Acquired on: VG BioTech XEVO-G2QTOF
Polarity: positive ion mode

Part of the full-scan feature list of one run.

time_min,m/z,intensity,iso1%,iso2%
0.82,124.923,3.1e2,-,-
0.83,122.925,1.6e3,-,-
0.83,206.886,1.0e3,-,-
0.96,383.080,2.2e2,-,-
0.97,381.080,1.4e3,-,-
0.97,118.088,5.4e1,-,-
1.07,308.091,1.3e2,-,-
1.09,162.017,4.0e1,-,-
1.11,308.082,8.9e1,-,-
1.15,309.089,2.7e1,-,-
1.16,179.049,1.2e2,-,-
1.16,308.091,1.2e2,-,-
1.32,180.051,9.5e1,-,-
1.37,233.058,1.3e2,-,-
1.37,130.049,1.1e2,-,-
1.39,309.098,7.9e1,-,-
1.39,116.014,1.0e2,-,-
1.39,179.048,5.8e2,-,-
1.39,162.023,2.2e2,-,-
1.41,308.088,4.1e2,-,-
1.68,142.121,1.6e2,-,-
1.72,142.123,3.4e2,-,-
1.88,86.096,3.0e2,-,-
2.02,163.037,1.1e2,-,-
2.26,166.088,3.3e2,-,-
2.26,103.055,1.7e2,-,-
2.27,131.052,1.8e2,-,-
2.27,149.061,1.3e2,-,-
2.28,120.080,2.2e3,9,-
2.28,149.056,6.1e1,-,-
2.29,166.085,3.5e2,-,-
2.29,131.042,4.4e1,-,-
2.49,163.040,9.3e1,-,-
2.66,77.037,7.7e1,-,-
2.69,107.049,1.7e2,-,-
2.69,146.028,7.5e1,-,-
2.70,163.038,4.1e3,14,-
2.70,145.028,2.0e3,10,-
2.70,135.044,1.4e3,13,-
2.70,117.033,1.0e3,-,-
2.70,89.038,8.1e2,-,-
2.70,118.037,1.8e2,-,-
2.75,145.035,1.1e2,-,-
2.89,277.131,5.8e1,-,-
2.92,465.102,3.2e2,-,-
2.92,627.159,1.3e2,-,-
2.93,774.213,1.0e2,-,-
2.93,627.178,4.4e1,-,-
2.93,303.051,3.6e2,-,-
2.93,611.163,4.3e1,-,-
2.94,773.219,3.1e2,-,-
2.94,303.060,2.1e2,-,-
3.03,612.182,5.3e1,-,-
3.03,450.117,2.7e2,-,-
3.03,758.194,1.4e2,-,-
3.04,287.055,1.8e3,13,-
3.04,449.108,1.5e3,-,-
3.04,611.156,2.6e2,-,-
3.04,596.172,9.2e1,-,-
3.04,595.142,7.4e1,-,-
3.04,759.229,9.1e1,-,-
3.05,757.225,6.1e2,-,-
3.06,451.118,7.8e1,-,-
3.06,129.053,2.4e1,-,-
3.07,612.143,3.6e1,-,-
3.13,449.103,5.4e2,-,-
3.13,611.166,3.0e2,-,-
3.14,450.107,2.9e2,-,-
3.14,757.213,5.2e2,-,-
3.14,450.121,2.1e2,-,-
3.14,287.055,1.2e3,17,-
3.14,611.154,2.8e2,28,-
3.15,595.156,3.8e1,-,-
3.16,288.061,2.6e2,-,-
3.16,757.226,4.0e2,-,-
3.17,758.248,6.6e1,-,-
3.20,145.028,4.8e2,-,-
3.21,177.055,3.3e2,-,-
3.21,117.033,1.8e2,-,-
3.22,149.056,1.2e2,-,-
3.22,89.041,8.1e1,-,-
3.22,149.063,4.4e1,-,-
3.32,145.029,4.5e1,-,-
3.32,177.051,4.0e1,-,-
3.51,236.186,2.0e2,-,-
3.52,235.180,1.2e3,-,-
3.53,86.096,8.6e2,7,-
3.89,613.179,2.1e1,-,-
3.90,611.171,3.4e2,-,-
3.90,85.030,7.6e1,-,-
3.91,303.050,3.2e3,21,-
3.91,612.164,1.4e2,-,-
3.92,465.104,4.1e2,24,-
3.92,611.153,3.5e2,-,-
3.93,85.026,5.5e1,-,-
4.09,287.057,4.9e2,-,-
4.10,449.091,5.5e1,-,-
4.18,595.167,2.9e2,-,-
4.19,287.055,1.9e3,-,-
4.19,450.114,9.3e1,-,-
